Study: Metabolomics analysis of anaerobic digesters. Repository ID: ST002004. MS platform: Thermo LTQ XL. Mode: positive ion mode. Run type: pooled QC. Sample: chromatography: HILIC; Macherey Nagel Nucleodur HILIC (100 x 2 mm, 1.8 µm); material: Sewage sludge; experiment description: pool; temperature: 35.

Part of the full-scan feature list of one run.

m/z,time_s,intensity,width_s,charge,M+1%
422.267,495,1.2e4,19,-,-
204.141,495,1.0e4,25,-,-
328.321,495,9.2e3,19,-,-
118.086,496,1.0e5,22,-,-
445.287,496,5.2e4,13,-,-
237.123,496,2.2e4,13,-,-
458.297,496,1.6e4,16,-,-
456.803,496,1.3e4,7,2,58
260.222,496,1.0e4,13,-,-
611.355,496,8.3e3,17,-,-
488.230,496,8.3e3,9,-,-
446.340,497,1.6e4,6,-,-
254.157,499,9.2e3,17,-,-
376.321,499,8.6e3,13,-,-
165.109,500,1.7e5,43,-,-
287.116,500,1.1e5,91,-,-
370.998,500,2.5e4,26,-,-
146.094,500,1.8e4,7,-,-
478.268,500,1.5e4,10,-,-
453.344,500,1.4e4,15,-,-
441.737,500,1.4e4,17,-,-
104.107,500,1.0e4,35,-,-
126.127,500,9.2e3,4,-,-
408.954,500,8.0e3,23,-,-
178.125,500,1.9e4,32,-,-
112.895,500,1.6e4,29,-,-
364.091,500,1.1e4,19,-,-
479.319,500,9.8e3,8,-,-
372.347,500,9.6e3,20,-,-
350.207,500,9.5e3,17,-,-
155.154,500,8.1e3,13,-,-
231.170,501,2.4e5,17,1,9
467.300,501,4.4e4,14,2,62
453.786,501,9.9e3,4,-,-
477.766,502,3.1e4,10,-,-
325.072,502,1.4e4,16,-,-
164.079,502,1.1e4,23,-,-
164.140,502,1.1e4,9,-,-
468.353,502,1.1e4,16,-,-
585.408,503,1.3e4,13,-,-
468.854,503,1.1e4,6,-,-
490.317,503,9.5e3,9,-,-
478.817,503,8.6e3,16,-,-
431.272,504,2.2e4,22,2,42
263.178,504,9.6e3,31,-,-
500.830,505,1.9e4,6,-,-
352.064,505,1.0e4,15,-,-
330.336,505,9.5e3,20,-,-
275.277,505,9.5e3,24,-,-
60.044,506,3.2e5,8,-,-
490.365,506,1.4e4,9,2,44
333.042,507,1.2e5,27,-,-
350.068,507,5.8e4,30,-,-
245.186,507,2.0e4,5,-,-
109.076,507,1.9e4,29,-,-
685.487,507,1.3e4,12,-,-
449.216,507,8.9e3,12,-,-
177.142,507,8.3e3,4,-,-
503.376,508,1.3e4,9,-,-
401.276,508,1.3e4,6,-,-
200.139,508,1.2e4,25,-,-
138.938,508,8.8e3,31,-,-
489.313,509,4.4e4,19,2,54
499.778,509,2.6e4,15,2,66
453.285,509,1.9e4,15,-,-
463.749,509,1.8e4,7,2,39
501.330,509,1.1e4,7,-,-
273.030,509,9.9e3,13,-,-
359.228,509,8.0e3,5,-,-
123.089,509,2.7e4,14,-,-
146.093,509,1.6e4,8,-,-
207.159,509,1.0e4,30,-,-
510.243,510,1.0e4,13,-,-
165.109,511,1.6e5,13,-,-
109.076,511,1.6e4,16,-,-
325.072,511,1.6e4,13,-,-
330.263,511,1.0e4,10,-,-
118.086,512,8.4e4,9,-,-
155.087,512,2.2e4,25,-,-
532.256,512,1.3e4,18,-,-
444.281,512,1.2e4,12,-,-
98.975,512,1.1e4,21,-,-
146.099,512,9.3e3,30,-,-
60.044,513,3.3e5,14,-,-
205.097,513,2.7e4,10,-,-
314.280,513,1.5e4,5,-,-
335.038,513,1.0e4,27,-,-
107.055,513,9.6e3,14,-,-
117.113,514,1.8e5,21,-,-
153.090,514,8.4e4,21,-,-
475.298,514,2.0e4,17,2,53
114.091,514,1.4e4,27,-,-
82.970,514,1.1e4,54,-,-
331.233,514,9.6e3,10,-,-
345.170,514,9.3e3,9,-,-
302.207,515,4.0e4,13,-,-
164.103,515,1.8e4,15,-,-
336.192,515,1.0e4,15,-,-
512.378,515,8.0e3,9,-,-
511.326,516,4.8e4,11,2,43
286.106,516,1.8e4,13,-,-
737.567,516,8.2e3,11,-,-
200.139,516,8.1e3,24,-,-
286.126,517,9.6e3,7,-,-
166.086,518,1.8e5,4,-,-
521.791,518,2.0e4,18,2,62
485.762,518,1.1e4,14,2,90
164.107,518,3.0e4,13,-,-
81.987,518,2.0e4,28,-,-
488.306,518,1.2e4,13,-,-
229.154,518,1.0e4,20,-,-
507.776,519,1.4e4,22,-,-
320.258,519,1.2e4,10,-,-
59.047,519,9.8e3,46,-,-
533.339,520,2.9e4,17,2,61
166.086,521,2.5e5,8,1,6
543.804,521,1.9e4,12,-,-
130.097,521,1.2e4,12,-,-
456.351,521,9.0e3,11,-,-
95.060,521,8.1e3,5,-,-
332.218,522,2.2e4,33,-,-
288.119,522,1.2e4,8,-,-
120.080,522,9.5e3,15,-,-
497.311,523,2.1e4,22,2,50
288.191,523,8.9e3,6,-,-
235.074,524,5.6e4,55,-,-
268.097,524,2.2e4,7,-,-
348.290,524,1.2e4,12,-,-
60.044,525,3.5e5,4,-,-
126.021,525,3.9e4,25,-,-
316.223,525,2.6e4,13,-,-
326.066,525,2.3e4,6,-,-
499.373,525,1.4e4,34,-,-
348.288,525,1.1e4,10,-,-
406.203,525,1.1e4,22,-,-
508.277,525,9.8e3,18,-,-
199.180,525,9.3e3,19,-,-
300.133,525,8.9e3,31,-,-
318.202,526,2.2e4,13,-,-
555.853,526,1.9e4,11,-,-
544.306,526,1.0e4,21,-,-
566.869,526,9.5e3,13,-,-
73.076,527,9.6e3,11,-,-
335.038,527,7.9e3,6,-,-
74.096,527,1.1e5,48,-,-
529.788,527,1.5e4,20,-,-
519.826,527,1.1e4,13,-,-
129.102,527,9.1e3,27,-,-
387.260,527,7.9e3,11,-,-
165.109,528,8.6e4,4,-,-
60.044,529,3.4e5,4,-,-
555.352,529,3.1e4,11,-,-
455.347,529,2.5e4,47,1,25
576.282,529,1.8e4,8,-,-
288.116,529,1.4e4,37,-,-
611.354,529,1.3e4,17,-,-
98.975,529,8.6e3,8,-,-
217.154,530,6.4e4,9,-,-
565.817,530,3.0e4,5,-,-
130.108,530,1.8e4,6,-,-
153.032,530,1.8e4,22,-,-
411.322,530,1.2e4,49,-,-
519.324,531,3.0e4,13,-,-
342.238,531,7.9e3,7,-,-
60.055,532,2.1e4,11,-,-
81.044,532,9.3e3,29,-,-
164.106,533,2.9e4,13,-,-
286.121,533,1.4e4,11,-,-
124.087,533,9.9e3,39,-,-
541.337,534,1.8e4,11,2,73
182.031,534,1.0e4,22,-,-
254.157,534,9.9e3,34,-,-
60.044,535,3.3e5,5,-,-
325.072,535,1.9e4,13,-,-
359.228,535,1.7e4,10,-,-
143.048,535,1.4e4,19,-,-
273.030,535,1.1e4,36,-,-
566.319,536,1.4e4,19,-,-
120.966,536,1.3e4,13,-,-
403.255,536,1.1e4,8,-,-
577.365,536,2.9e4,7,-,-
112.896,536,1.9e4,4,-,-
373.244,536,1.5e4,15,-,-
253.118,536,1.2e4,23,-,-
587.830,537,2.3e4,14,-,-
132.103,537,1.6e4,4,-,-
86.096,538,4.3e4,11,-,-
562.266,538,1.0e4,9,-,-
140.001,539,2.3e5,47,-,-
165.109,539,7.4e4,15,-,-
577.866,539,2.0e4,5,-,-
288.117,539,1.9e4,7,-,-
114.091,539,1.5e4,36,-,-
237.123,539,1.3e4,13,-,-
280.129,539,1.3e4,11,-,-
100.112,539,9.2e3,5,-,-
306.263,539,8.0e3,7,-,-
563.350,540,1.6e4,10,-,-
288.191,540,1.4e4,14,-,-
588.331,540,1.3e4,17,-,-
139.050,542,1.4e4,8,-,-
114.892,542,1.0e4,33,-,-
268.097,543,2.9e4,8,-,-
599.378,543,2.6e4,20,2,68
297.991,543,2.4e4,51,-,-
610.345,543,1.6e4,6,2,52
551.801,543,1.3e4,14,-,-
124.095,543,1.2e4,14,-,-
563.851,543,9.9e3,13,-,-
181.028,544,1.9e5,40,-,-
233.149,544,7.6e4,13,1,10
598.295,544,1.0e4,24,-,-
620.309,544,1.0e4,11,-,-
215.139,545,8.7e3,9,-,-
286.106,546,2.2e4,22,-,-
573.815,546,1.5e4,15,-,-
288.117,546,1.4e4,22,-,-
595.828,546,1.1e4,22,-,-
609.843,547,1.9e4,13,-,-
98.975,547,1.2e4,13,-,-
77.071,547,8.8e3,32,-,-
158.984,547,8.6e3,19,-,-
60.063,548,5.5e4,6,-,-
286.119,548,3.9e4,13,-,-
162.148,548,1.7e4,11,-,-
79.990,548,1.4e4,24,-,-
59.066,548,9.6e3,4,-,-
158.986,548,9.2e3,21,-,-
606.292,548,8.8e3,12,-,-
60.044,549,3.3e5,18,-,-
631.857,549,1.9e4,14,2,57
620.309,549,1.1e4,11,-,-
199.180,549,8.7e3,24,-,-
621.392,550,1.8e4,20,2,56
642.321,550,1.5e4,10,2,66
617.841,550,1.2e4,5,-,-
291.083,550,1.1e4,12,-,-
221.095,550,8.4e3,6,-,-
60.044,551,3.5e5,4,-,-
585.363,551,1.6e4,11,-,-
116.081,551,1.1e4,9,-,-
60.057,553,1.8e4,8,-,-
182.031,553,1.1e4,23,-,-
411.321,553,8.4e3,9,-,-
170.146,553,8.1e3,13,-,-
286.100,553,8.6e3,11,-,-
81.987,554,3.6e4,25,-,-
335.110,554,2.2e4,17,-,-
392.315,554,1.1e4,10,-,-
524.305,554,1.0e4,11,-,-
83.060,554,1.0e4,14,-,-
195.043,554,9.6e3,13,-,-
165.109,555,5.6e4,10,-,-
112.895,555,2.4e4,9,-,-
643.406,555,1.9e4,19,2,80
607.376,556,1.7e4,4,-,-
304.186,556,8.8e3,13,-,-
203.139,557,1.1e5,12,-,-
268.098,557,4.1e4,4,-,-
325.072,557,3.5e4,21,-,-
653.871,557,1.3e4,28,-,-
321.131,557,8.6e3,7,-,-
182.081,560,4.2e4,14,-,-
98.975,560,1.5e4,8,-,-
155.087,560,1.2e4,10,-,-
158.012,561,3.5e4,44,-,-
370.295,561,1.1e4,34,-,-
140.001,562,2.1e5,6,-,-
164.114,562,3.1e4,4,-,-
136.940,562,2.5e5,18,-,-
523.301,562,3.2e4,82,-,-
664.335,562,1.3e4,13,-,-
286.125,562,1.1e4,7,-,-
269.100,562,9.8e3,17,-,-
180.978,563,2.0e4,22,-,-
316.985,563,1.9e4,43,-,-
206.046,563,9.2e3,9,-,-
114.892,563,9.1e3,42,-,-
336.253,563,8.9e3,12,-,-
60.044,564,3.6e5,11,-,-
379.136,564,2.7e4,14,-,-
611.354,564,1.5e4,8,-,-
104.106,564,1.2e4,36,-,-
686.348,564,1.0e4,15,-,-
406.202,564,9.2e3,26,-,-
277.104,564,8.0e3,14,-,-
196.952,565,1.3e5,57,-,-
192.141,565,7.5e4,59,-,-
179.048,565,4.8e4,15,-,-
150.058,565,4.6e4,10,-,-
325.072,565,4.1e4,8,-,-
326.065,565,3.6e4,24,-,-
304.063,565,1.5e4,19,-,-
676.387,565,1.2e4,13,-,-
222.005,565,9.1e3,17,-,-
240.999,565,8.4e3,18,-,-
354.941,566,1.7e4,23,-,-
345.170,566,1.4e4,15,-,-
158.985,566,1.3e4,8,-,-
278.955,566,1.0e4,23,-,-
411.322,566,9.3e3,15,-,-
144.982,566,8.3e3,17,-,-
286.099,566,8.3e3,10,-,-
198.950,567,1.1e4,40,-,-
324.060,567,9.9e3,13,-,-
199.180,567,9.2e3,6,-,-
698.399,567,9.0e3,18,-,-
435.250,568,2.3e4,31,-,-
675.884,568,1.4e4,20,-,-
204.015,568,1.3e4,19,-,-
306.263,568,1.2e4,50,-,-
686.851,568,1.1e4,17,-,-
243.287,568,1.1e4,9,-,-
246.144,568,9.9e3,18,-,-
151.096,568,9.9e3,10,-,-
60.349,568,9.5e3,83,-,-
98.975,568,9.2e3,8,-,-
217.004,568,8.6e3,26,-,-
553.206,568,8.4e3,8,-,-
305.087,568,7.9e3,6,-,-
140.001,569,2.1e5,7,1,4
158.996,569,9.2e4,49,-,-
384.081,569,2.5e4,36,-,-
665.420,569,1.3e4,22,2,96
286.098,569,1.3e4,11,-,-
165.109,570,9.3e4,12,-,-
399.999,570,9.1e3,19,-,-
200.027,570,8.9e3,5,-,-
170.128,570,8.8e4,31,1,11
178.125,570,2.7e4,26,-,-
567.328,570,2.1e4,21,-,-
330.042,570,2.0e4,21,-,-
204.141,570,1.8e4,20,-,-
687.433,570,1.5e4,27,2,53
524.305,570,1.4e4,14,-,-
315.031,570,8.4e3,21,-,-
123.091,571,2.6e5,44,-,-
348.053,571,1.7e4,29,-,-
708.361,571,1.1e4,6,-,-
59.062,571,1.0e4,14,-,-
60.044,572,3.4e5,4,-,-
136.940,572,2.8e5,11,-,-
288.117,572,2.0e4,32,-,-
423.162,572,1.9e4,13,-,-
223.074,572,1.1e4,17,-,-
220.137,572,8.7e3,14,-,-
309.098,572,8.0e3,7,-,-
287.036,573,4.2e4,18,-,-
138.938,573,3.1e4,43,-,-
146.093,574,1.2e4,13,-,-
86.096,574,1.0e4,13,-,-
320.181,574,8.3e3,20,-,-
60.044,575,3.5e5,6,-,-
112.895,575,2.6e4,47,-,-
334.073,575,1.1e4,18,-,-
237.090,575,9.2e3,26,-,-
166.106,576,7.2e4,23,-,-
256.964,576,1.6e4,51,-,-
467.188,576,1.4e4,13,-,-
219.133,577,6.4e4,14,-,-
120.966,577,3.6e4,41,-,-
274.176,577,1.7e4,17,-,-
219.017,578,9.0e4,50,-,-
430.301,578,3.6e4,10,-,-
286.108,578,3.6e4,6,-,-
256.973,578,2.9e4,42,-,-
145.108,578,2.6e4,8,-,-
268.103,578,2.5e4,22,-,-
611.354,578,1.3e4,20,-,-
324.061,578,1.0e4,10,-,-
324.992,578,1.0e4,22,-,-
410.204,579,8.8e3,11,-,-
222.152,579,8.2e3,14,-,-
60.044,579,3.8e5,15,-,-
171.149,579,5.4e4,32,-,-
709.446,579,1.5e4,15,-,-
719.910,580,1.3e4,9,-,-
511.214,580,8.7e3,22,-,-
77.071,580,8.6e3,6,-,-
325.072,581,5.8e4,14,-,-
164.106,581,3.9e4,11,-,-
364.284,581,2.3e4,12,-,-
74.096,582,1.8e5,38,-,-
81.987,582,5.1e4,30,-,-
234.917,582,1.1e4,13,-,-
321.131,582,9.0e3,8,-,-
290.171,582,8.9e3,43,-,-
203.138,583,1.1e5,13,-,-
294.929,583,2.2e4,33,-,-
398.002,583,1.5e4,27,-,-
183.047,583,1.5e4,21,-,-
241.049,583,1.3e4,41,-,-
391.284,583,1.2e4,99,-,-
365.157,583,8.3e3,16,-,-
286.106,584,2.7e4,35,-,-
243.287,584,9.7e3,11,-,-
141.005,584,8.9e3,9,-,-
88.075,585,1.2e5,82,-,-
286.122,585,2.5e4,13,-,-
286.102,585,2.0e4,38,-,-
